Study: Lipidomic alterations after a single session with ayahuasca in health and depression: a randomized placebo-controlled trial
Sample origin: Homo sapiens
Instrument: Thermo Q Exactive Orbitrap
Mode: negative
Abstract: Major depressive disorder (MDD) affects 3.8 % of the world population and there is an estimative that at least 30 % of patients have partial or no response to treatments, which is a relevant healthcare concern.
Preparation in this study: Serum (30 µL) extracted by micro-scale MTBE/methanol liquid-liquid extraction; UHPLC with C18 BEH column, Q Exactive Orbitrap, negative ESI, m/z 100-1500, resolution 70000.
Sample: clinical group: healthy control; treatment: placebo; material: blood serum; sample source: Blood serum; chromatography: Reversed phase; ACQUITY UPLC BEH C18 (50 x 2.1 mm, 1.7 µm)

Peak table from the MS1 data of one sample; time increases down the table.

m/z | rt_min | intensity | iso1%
487.2907 | 10.85 | 2.4e5 | -
449.0982 | 10.85 | 2.3e5 | -
623.5737 | 10.86 | 4.7e5 | -
464.0159 | 10.86 | 3.4e5 | -
369.3012 | 10.86 | 2.6e5 | -
651.2469 | 10.86 | 2.2e5 | -
309.2055 | 10.86 | 2.1e5 | -
345.1922 | 10.86 | 2.0e5 | -
243.0876 | 10.86 | 1.6e5 | -
141.0215 | 10.87 | 3.8e5 | -
629.4919 | 10.87 | 3.8e5 | -
492.9624 | 10.87 | 3.7e5 | -
228.0454 | 10.87 | 3.2e5 | -
656.5115 | 10.87 | 2.7e5 | -
315.1811 | 10.87 | 2.3e5 | -
135.0452 | 10.87 | 2.1e5 | -
183.0331 | 10.89 | 2.5e5 | -
483.0016 | 10.89 | 2.5e5 | -
647.6356 | 10.89 | 2.3e5 | -
239.1286 | 10.89 | 2.0e5 | -
605.4632 | 10.90 | 4.1e5 | -
764.5241 | 10.90 | 3.5e5 | -
216.0045 | 10.90 | 2.9e5 | -
621.0017 | 10.90 | 2.8e5 | -
803.7509 | 10.90 | 2.4e5 | -
661.5258 | 10.90 | 2.3e5 | -
227.1655 | 10.90 | 2.1e5 | -
419.2287 | 10.90 | 2.0e5 | -
747.7237 | 10.91 | 3.7e5 | -
655.5079 | 10.91 | 3.7e5 | -
689.5584 | 10.91 | 2.9e5 | -
704.6205 | 10.91 | 2.8e5 | -
745.7079 | 10.91 | 2.3e5 | -
101.0608 | 10.91 | 2.2e5 | -
255.1238 | 10.91 | 2.0e5 | -
104.3034 | 10.91 | 1.6e5 | -
226.1451 | 10.92 | 2.4e5 | -
678.6057 | 10.92 | 2.4e5 | -
298.2472 | 10.92 | 2.2e5 | -
422.3024 | 10.92 | 2.1e5 | -
507.4785 | 10.93 | 2.8e5 | -
456.9349 | 10.93 | 2.4e5 | -
125.0432 | 10.95 | 2.5e5 | -
156.0014 | 10.95 | 2.5e5 | -
216.9184 | 10.95 | 2.4e5 | -
301.1295 | 10.95 | 2.1e5 | -
574.9657 | 10.96 | 4.2e5 | -
158.1267 | 10.96 | 3.3e5 | -
276.9589 | 10.96 | 3.0e5 | -
323.2209 | 10.96 | 2.5e5 | -
150.0019 | 10.96 | 2.5e5 | -
141.0116 | 10.97 | 3.8e5 | -
508.5185 | 10.97 | 3.6e5 | -
252.9788 | 10.97 | 3.1e5 | -
473.2797 | 10.97 | 2.9e5 | -
870.7053 | 10.97 | 2.6e5 | -
359.2078 | 10.97 | 2.5e5 | -
692.6198 | 10.98 | 2.3e5 | -
561.3272 | 10.98 | 2.2e5 | -
459.2605 | 10.98 | 2.2e5 | -
437.0258 | 10.98 | 2.1e5 | -
760.4057 | 10.98 | 2.0e5 | -
358.9619 | 10.99 | 2.4e5 | -
333.1921 | 10.99 | 2.3e5 | -
229.1445 | 10.99 | 2.2e5 | -
227.0926 | 10.99 | 1.7e5 | -
949.8551 | 11.00 | 4.3e5 | 77
243.1603 | 11.00 | 2.5e5 | -
280.9791 | 11.00 | 2.4e5 | -
269.1397 | 11.00 | 1.8e5 | -
680.6199 | 11.02 | 4.5e5 | -
709.6103 | 11.02 | 3.9e5 | -
437.4365 | 11.02 | 3.5e5 | -
759.4036 | 11.02 | 3.2e5 | -
302.9992 | 11.02 | 3.1e5 | -
271.2283 | 11.02 | 2.6e5 | -
670.2973 | 11.02 | 1.8e5 | -
656.5770 | 11.03 | 3.2e5 | -
216.9890 | 11.03 | 2.3e5 | -
378.9853 | 11.05 | 2.8e5 | -
772.5293 | 11.05 | 2.8e5 | -
377.9671 | 11.05 | 2.0e5 | -
309.1736 | 11.05 | 1.8e5 | -
469.0294 | 11.06 | 3.9e5 | -
464.0161 | 11.06 | 3.0e5 | -
694.6360 | 11.06 | 2.4e5 | -
391.1979 | 11.06 | 2.4e5 | -
188.0353 | 11.06 | 2.1e5 | -
270.2523 | 11.06 | 2.1e5 | -
1042.5295 | 11.07 | 4.1e5 | -
889.5133 | 11.07 | 3.0e5 | -
931.5144 | 11.07 | 2.3e5 | -
457.2452 | 11.07 | 2.2e5 | -
172.1424 | 11.07 | 2.2e5 | -
135.0452 | 11.07 | 1.7e5 | -
287.1140 | 11.09 | 2.8e5 | -
915.5590 | 11.09 | 2.5e5 | -
776.5755 | 11.11 | 3.9e5 | -
139.0765 | 11.11 | 1.6e5 | -
749.5541 | 11.12 | 4.6e5 | 74
914.5593 | 11.12 | 3.8e5 | -
153.0922 | 11.12 | 2.8e5 | -
1007.5842 | 11.12 | 2.8e5 | -
301.0777 | 11.12 | 2.8e5 | -
287.0448 | 11.12 | 2.7e5 | -
371.2076 | 11.12 | 2.5e5 | -
465.2737 | 11.12 | 2.2e5 | -
409.1635 | 11.12 | 1.7e5 | -
603.2518 | 11.14 | 3.7e5 | -
301.0110 | 11.14 | 3.5e5 | -
877.5304 | 11.14 | 3.3e5 | -
1006.5815 | 11.14 | 2.7e5 | -
853.5365 | 11.14 | 2.5e5 | 66
876.5746 | 11.14 | 2.2e5 | -
466.4713 | 11.14 | 2.0e5 | -
1066.5486 | 11.14 | 1.8e5 | -
1003.5530 | 11.15 | 4.3e5 | 91
303.1816 | 11.15 | 3.1e5 | -
447.2715 | 11.15 | 2.4e5 | -
951.5633 | 11.15 | 2.3e5 | -
643.5549 | 11.15 | 2.2e5 | -
350.9480 | 11.15 | 2.2e5 | -
399.2030 | 11.15 | 2.1e5 | -
1004.6092 | 11.16 | 2.9e5 | -
931.6078 | 11.16 | 2.8e5 | -
306.0267 | 11.16 | 2.7e5 | -
298.2470 | 11.16 | 2.6e5 | -
740.5241 | 11.16 | 2.4e5 | -
389.0770 | 11.16 | 2.3e5 | -
981.5618 | 11.17 | 4.6e5 | 57
909.5648 | 11.17 | 3.7e5 | -
457.9993 | 11.17 | 2.7e5 | -
516.9357 | 11.17 | 2.3e5 | -
748.5848 | 11.17 | 1.9e5 | -
182.9886 | 11.17 | 1.8e5 | -
760.7642 | 11.18 | 3.8e5 | -
151.0400 | 11.18 | 3.3e5 | -
925.5779 | 11.19 | 3.3e5 | 84
248.0802 | 11.19 | 2.7e5 | -
419.2284 | 11.19 | 2.1e5 | -
795.5692 | 11.21 | 4.1e5 | 59
882.6253 | 11.21 | 2.6e5 | -
198.9756 | 11.21 | 2.4e5 | -
375.2390 | 11.21 | 2.2e5 | -
1064.5756 | 11.21 | 2.0e5 | -
313.1296 | 11.22 | 2.4e5 | -
487.2910 | 11.22 | 2.2e5 | -
425.3277 | 11.22 | 2.1e5 | -
125.0431 | 11.22 | 2.1e5 | -
676.2931 | 11.22 | 2.1e5 | -
399.2388 | 11.22 | 1.8e5 | -
782.5917 | 11.23 | 3.8e5 | -
747.5822 | 11.23 | 3.3e5 | -
962.5550 | 11.23 | 3.3e5 | -
927.5774 | 11.23 | 1.9e5 | -
102.8504 | 11.23 | 1.8e5 | -
701.5946 | 11.24 | 4.5e5 | 60
980.5635 | 11.24 | 3.9e5 | -
775.5394 | 11.24 | 3.7e5 | -
1003.6073 | 11.24 | 3.5e5 | -
209.0672 | 11.24 | 2.5e5 | -
517.3013 | 11.24 | 2.3e5 | -
401.1819 | 11.25 | 2.8e5 | -
881.6218 | 11.26 | 3.4e5 | -
1076.5948 | 11.26 | 2.1e5 | -
217.0139 | 11.28 | 4.4e5 | -
871.5925 | 11.28 | 3.2e5 | 72
897.6408 | 11.28 | 2.7e5 | -
387.1664 | 11.28 | 2.4e5 | -
643.5552 | 11.28 | 2.2e5 | -
257.2125 | 11.28 | 2.0e5 | -
214.1532 | 11.28 | 2.0e5 | -
150.0018 | 11.28 | 2.0e5 | -
718.5912 | 11.28 | 1.8e5 | -
102.8507 | 11.28 | 1.7e5 | -
801.8075 | 11.29 | 4.5e5 | 76
961.5525 | 11.29 | 3.6e5 | -
406.2889 | 11.29 | 2.3e5 | -
101.0609 | 11.29 | 2.2e5 | -
266.1515 | 11.29 | 2.1e5 | -
141.0615 | 11.29 | 1.9e5 | -
135.0451 | 11.29 | 1.9e5 | -
256.2002 | 11.29 | 1.8e5 | -
806.6186 | 11.30 | 4.5e5 | -
473.2786 | 11.30 | 3.1e5 | -
963.5517 | 11.30 | 2.9e5 | 79
144.1111 | 11.30 | 2.9e5 | -
367.2856 | 11.30 | 2.3e5 | -
501.2709 | 11.30 | 1.5e5 | -
1075.5919 | 11.31 | 2.9e5 | -
464.0159 | 11.31 | 2.8e5 | -
284.0305 | 11.31 | 2.7e5 | -
775.6869 | 11.32 | 4.3e5 | -
358.9621 | 11.32 | 3.7e5 | -
775.6728 | 11.32 | 2.8e5 | -
285.0264 | 11.32 | 2.6e5 | -
199.1341 | 11.32 | 2.6e5 | -
377.9672 | 11.32 | 2.2e5 | -
253.1429 | 11.32 | 2.1e5 | -
445.2081 | 11.32 | 2.0e5 | -
841.5904 | 11.34 | 4.6e5 | -
202.0295 | 11.34 | 3.9e5 | -
1111.5690 | 11.34 | 2.3e5 | -
477.2706 | 11.34 | 1.9e5 | -
199.0528 | 11.34 | 1.7e5 | -
800.5566 | 11.35 | 3.1e5 | 75
549.5256 | 11.35 | 1.9e5 | -
319.1400 | 11.35 | 1.9e5 | -
489.1911 | 11.36 | 2.3e5 | -
355.2856 | 11.36 | 2.1e5 | -
391.1979 | 11.36 | 2.0e5 | -
139.0765 | 11.36 | 1.8e5 | -
843.8541 | 11.37 | 3.7e5 | -
842.5925 | 11.37 | 3.6e5 | -
591.3187 | 11.37 | 3.1e5 | -
447.2711 | 11.37 | 2.8e5 | -
257.0521 | 11.37 | 2.5e5 | -
999.8646 | 11.37 | 2.2e5 | -
418.9680 | 11.37 | 2.1e5 | -
215.0100 | 11.37 | 1.9e5 | -
457.2809 | 11.38 | 2.5e5 | -
356.9752 | 11.38 | 2.4e5 | -
126.9051 | 11.38 | 2.4e5 | -
977.9226 | 11.38 | 2.2e5 | -
1113.5691 | 11.38 | 2.2e5 | -
418.2156 | 11.38 | 2.0e5 | -
807.6221 | 11.40 | 3.2e5 | -
669.2961 | 11.40 | 2.9e5 | -
194.9887 | 11.40 | 2.5e5 | -
299.2229 | 11.40 | 2.3e5 | -
343.2127 | 11.40 | 2.0e5 | -
305.1761 | 11.40 | 1.5e5 | -
662.6908 | 11.41 | 3.5e5 | -
621.0016 | 11.41 | 2.6e5 | -
700.6177 | 11.41 | 2.4e5 | -
521.5302 | 11.42 | 3.8e5 | -
531.2828 | 11.42 | 2.9e5 | -
351.2520 | 11.42 | 2.7e5 | -
337.2054 | 11.42 | 2.1e5 | -
300.0810 | 11.43 | 2.1e5 | -
382.3413 | 11.43 | 1.6e5 | -
349.1423 | 11.43 | 1.5e5 | -
661.6873 | 11.44 | 4.6e5 | -
699.6150 | 11.44 | 3.9e5 | -
276.9589 | 11.44 | 3.2e5 | -
419.2399 | 11.44 | 2.2e5 | -
125.0972 | 11.44 | 2.2e5 | -
269.1027 | 11.44 | 1.9e5 | -
199.0529 | 11.44 | 1.6e5 | -
350.9479 | 11.45 | 2.7e5 | -
377.9669 | 11.45 | 2.4e5 | -
885.9010 | 11.45 | 2.4e5 | -
178.9784 | 11.45 | 2.3e5 | -
357.1560 | 11.45 | 2.1e5 | -
533.2960 | 11.45 | 2.0e5 | -
441.0178 | 11.45 | 1.5e5 | -
670.5744 | 11.47 | 2.3e5 | -
549.5617 | 11.48 | 2.4e5 | -
535.5459 | 11.48 | 2.3e5 | -
170.9113 | 11.48 | 2.1e5 | -
491.2485 | 11.48 | 1.7e5 | -
501.3073 | 11.48 | 1.7e5 | -
391.2339 | 11.49 | 1.6e5 | -
847.6526 | 11.50 | 3.0e5 | -
494.3414 | 11.50 | 1.8e5 | -
359.2441 | 11.50 | 1.8e5 | -
127.0401 | 11.50 | 1.7e5 | -
353.2162 | 11.50 | 1.6e5 | -
169.0507 | 11.50 | 1.5e5 | -
703.7344 | 11.51 | 3.8e5 | 48
422.3023 | 11.51 | 3.1e5 | -
432.9508 | 11.51 | 2.2e5 | -
320.1101 | 11.51 | 1.8e5 | -
143.0350 | 11.51 | 1.6e5 | -
131.0713 | 11.51 | 1.5e5 | -
447.2238 | 11.53 | 2.5e5 | -
927.9475 | 11.53 | 1.9e5 | -
387.2394 | 11.53 | 1.9e5 | -
203.9827 | 11.53 | 1.5e5 | -
717.7495 | 11.54 | 4.7e5 | 43
273.0985 | 11.54 | 2.2e5 | -
848.6547 | 11.54 | 2.1e5 | -
687.5721 | 11.54 | 1.9e5 | -
321.1115 | 11.54 | 1.8e5 | -
255.0877 | 11.54 | 1.6e5 | -
183.0331 | 11.54 | 1.6e5 | -
479.3228 | 11.55 | 2.5e5 | -
187.0100 | 11.55 | 2.4e5 | -
144.1111 | 11.55 | 2.1e5 | -
335.1266 | 11.55 | 1.6e5 | -
415.2704 | 11.55 | 1.6e5 | -
423.4213 | 11.55 | 1.4e5 | -
485.3087 | 11.56 | 2.2e5 | -
489.1912 | 11.56 | 2.1e5 | -
411.1793 | 11.56 | 2.1e5 | -
116.9286 | 11.56 | 1.6e5 | -
745.7814 | 11.57 | 3.4e5 | -
501.2709 | 11.57 | 2.0e5 | -
353.3062 | 11.57 | 2.0e5 | -
409.4052 | 11.57 | 1.9e5 | -
377.1823 | 11.57 | 1.9e5 | -
561.2891 | 11.57 | 1.8e5 | -
280.9790 | 11.59 | 3.7e5 | -
591.5721 | 11.59 | 2.0e5 | -
233.1032 | 11.59 | 1.9e5 | -
392.1565 | 11.59 | 1.8e5 | -
195.1027 | 11.59 | 1.7e5 | -
171.0664 | 11.60 | 2.5e5 | -
197.0821 | 11.60 | 2.0e5 | -
245.1758 | 11.60 | 1.8e5 | -
216.9890 | 11.60 | 1.6e5 | -
643.5549 | 11.61 | 2.7e5 | -
227.0537 | 11.61 | 2.1e5 | -
494.2244 | 11.61 | 1.7e5 | -
216.9179 | 11.61 | 1.6e5 | -
495.4420 | 11.61 | 1.6e5 | -
362.9821 | 11.62 | 3.7e5 | -
759.7957 | 11.62 | 3.2e5 | 74
401.1815 | 11.62 | 3.1e5 | -
577.5926 | 11.62 | 3.0e5 | -
287.0449 | 11.62 | 2.7e5 | -
295.0956 | 11.62 | 2.1e5 | -
437.0262 | 11.62 | 2.0e5 | -
396.1465 | 11.62 | 1.9e5 | -
475.2912 | 11.62 | 1.8e5 | -
198.9756 | 11.62 | 1.8e5 | -
366.2708 | 11.63 | 4.0e5 | -
281.1745 | 11.63 | 2.5e5 | -
421.2449 | 11.63 | 1.6e5 | -
169.0507 | 11.65 | 2.1e5 | -
495.2251 | 11.65 | 1.9e5 | -
337.1425 | 11.65 | 1.9e5 | -
381.1687 | 11.65 | 1.8e5 | -
432.9508 | 11.65 | 1.7e5 | -
150.0019 | 11.66 | 2.5e5 | -
418.2158 | 11.66 | 2.1e5 | -
166.0874 | 11.66 | 2.0e5 | -
591.6084 | 11.67 | 2.2e5 | -
365.2361 | 11.67 | 2.1e5 | -
436.1825 | 11.67 | 2.0e5 | -
519.1490 | 11.68 | 2.3e5 | -
627.0182 | 11.68 | 2.0e5 | -
300.0810 | 11.68 | 1.9e5 | -
801.8431 | 11.68 | 1.9e5 | -
417.2497 | 11.69 | 4.2e5 | -
405.2131 | 11.69 | 3.5e5 | -
431.2651 | 11.69 | 2.8e5 | -
477.3254 | 11.69 | 2.3e5 | -
397.1622 | 11.69 | 2.1e5 | -
471.2602 | 11.69 | 1.9e5 | -
464.0161 | 11.71 | 2.2e5 | -
465.4312 | 11.72 | 4.5e5 | -
385.1874 | 11.72 | 2.9e5 | -
232.9247 | 11.72 | 2.2e5 | -
494.3421 | 11.72 | 2.2e5 | -
413.2209 | 11.73 | 4.2e5 | -
172.1425 | 11.73 | 3.6e5 | -
429.2495 | 11.73 | 3.5e5 | -
213.0156 | 11.73 | 2.9e5 | -
385.2598 | 11.73 | 2.7e5 | -
501.3070 | 11.73 | 2.6e5 | -
369.1281 | 11.73 | 2.5e5 | -
291.1452 | 11.73 | 2.4e5 | -
214.1087 | 11.73 | 2.4e5 | -
459.2240 | 11.73 | 2.3e5 | -
377.1820 | 11.73 | 2.2e5 | -
353.3425 | 11.73 | 2.1e5 | -
413.2548 | 11.73 | 1.5e5 | -
473.2814 | 11.74 | 3.0e5 | -
531.3173 | 11.74 | 2.5e5 | -
409.4051 | 11.74 | 2.2e5 | -
101.0608 | 11.74 | 2.2e5 | -
301.0105 | 11.74 | 1.9e5 | -
395.1841 | 11.74 | 1.5e5 | -
461.2760 | 11.75 | 3.0e5 | -
343.2491 | 11.75 | 2.0e5 | -
445.2442 | 11.77 | 4.1e5 | -
215.1653 | 11.77 | 3.9e5 | -
253.1437 | 11.77 | 2.9e5 | -
127.0401 | 11.77 | 2.4e5 | -
211.0977 | 11.77 | 2.4e5 | -
277.1294 | 11.77 | 1.7e5 | -
242.2208 | 11.78 | 4.6e5 | -
311.1501 | 11.78 | 2.7e5 | -
431.1920 | 11.78 | 2.5e5 | -
495.4420 | 11.78 | 2.5e5 | -
391.3064 | 11.78 | 1.7e5 | -
214.1532 | 11.79 | 2.8e5 | -
283.2285 | 11.79 | 2.6e5 | -
491.2490 | 11.79 | 2.4e5 | -
126.9051 | 11.79 | 2.2e5 | -
319.1764 | 11.80 | 3.4e5 | -
351.2208 | 11.80 | 3.2e5 | -
661.5485 | 11.80 | 3.2e5 | -
343.1401 | 11.80 | 2.2e5 | -
357.2285 | 11.80 | 2.2e5 | -
297.1347 | 11.80 | 2.2e5 | -
355.2128 | 11.80 | 2.1e5 | -
483.1735 | 11.80 | 2.1e5 | -
117.0558 | 11.80 | 2.1e5 | -
